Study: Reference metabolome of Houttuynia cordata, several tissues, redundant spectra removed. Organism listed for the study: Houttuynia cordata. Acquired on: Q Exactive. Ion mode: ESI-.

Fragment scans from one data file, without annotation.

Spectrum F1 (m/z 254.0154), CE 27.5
# Ion m/z,height
59.0138,6
60.0172,2
61.9883,100

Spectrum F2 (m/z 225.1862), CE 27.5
# Ion m/z,height
181.1601,1
225.1861,100

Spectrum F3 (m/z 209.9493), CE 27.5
# Ion m/z,height
61.9883,100
124.0409,1
209.9492,35

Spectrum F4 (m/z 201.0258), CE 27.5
# Ion m/z,height
59.0138,100
60.0172,2
157.0360,5
159.0154,3
201.0259,15

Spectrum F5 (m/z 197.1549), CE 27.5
# Ion m/z,height
153.1287,1
179.1447,1
197.1549,100

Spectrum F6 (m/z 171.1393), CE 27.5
# Ion m/z,height
70.4834,1
171.1393,100

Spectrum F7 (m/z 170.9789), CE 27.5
# Ion m/z,height
59.0138,90
60.9931,8
74.9938,17
78.9591,96
88.9882,43
96.9698,67
99.0065,8
117.0046,100
118.0054,11
170.9787,48

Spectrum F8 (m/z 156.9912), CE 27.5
# Ion m/z,height
59.0138,100
60.0171,2
69.8833,1

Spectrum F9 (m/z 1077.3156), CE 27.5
# Ion m/z,height
173.0458,9
191.0563,14
231.1025,9
255.0298,16
271.0248,36
300.0276,69
301.0347,30
467.1563,23
609.1476,100
610.1511,15

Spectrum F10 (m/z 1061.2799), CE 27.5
# Ion m/z,height
85.0296,4
93.0347,17
111.0454,4
135.0455,45
155.0352,4
173.0457,62
179.0351,39
191.0563,30
353.0879,100
354.0912,8

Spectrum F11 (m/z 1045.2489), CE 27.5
# Ion m/z,height
108.0219,4
151.0039,7
243.0298,6
255.0298,15
271.0247,33
300.0276,64
301.0347,28
435.0935,6
609.1475,100
610.1507,15

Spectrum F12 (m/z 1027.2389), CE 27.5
# Ion m/z,height
227.0352,14
255.0298,41
271.0247,31
284.0327,38
285.0403,51
300.0276,58
301.0349,31
433.0778,62
593.1516,100
594.1550,13

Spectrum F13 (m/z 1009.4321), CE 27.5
# Ion m/z,height
172.0532,12
191.0563,21
209.1185,11
283.1340,100
301.1447,20
327.1608,16
791.3852,18
835.3777,48
836.3829,12
1009.4320,36

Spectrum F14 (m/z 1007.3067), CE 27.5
# Ion m/z,height
227.0350,15
229.0506,6
255.0298,28
256.0352,4
257.0453,4
284.0326,40
285.0402,54
286.0438,5
593.1512,100
594.1548,16

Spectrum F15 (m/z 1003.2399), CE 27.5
# Ion m/z,height
93.0347,24
108.0220,25
109.0302,4
137.0247,36
152.0118,48
153.0195,3
429.1038,3
447.1148,11
567.1364,100
568.1397,16
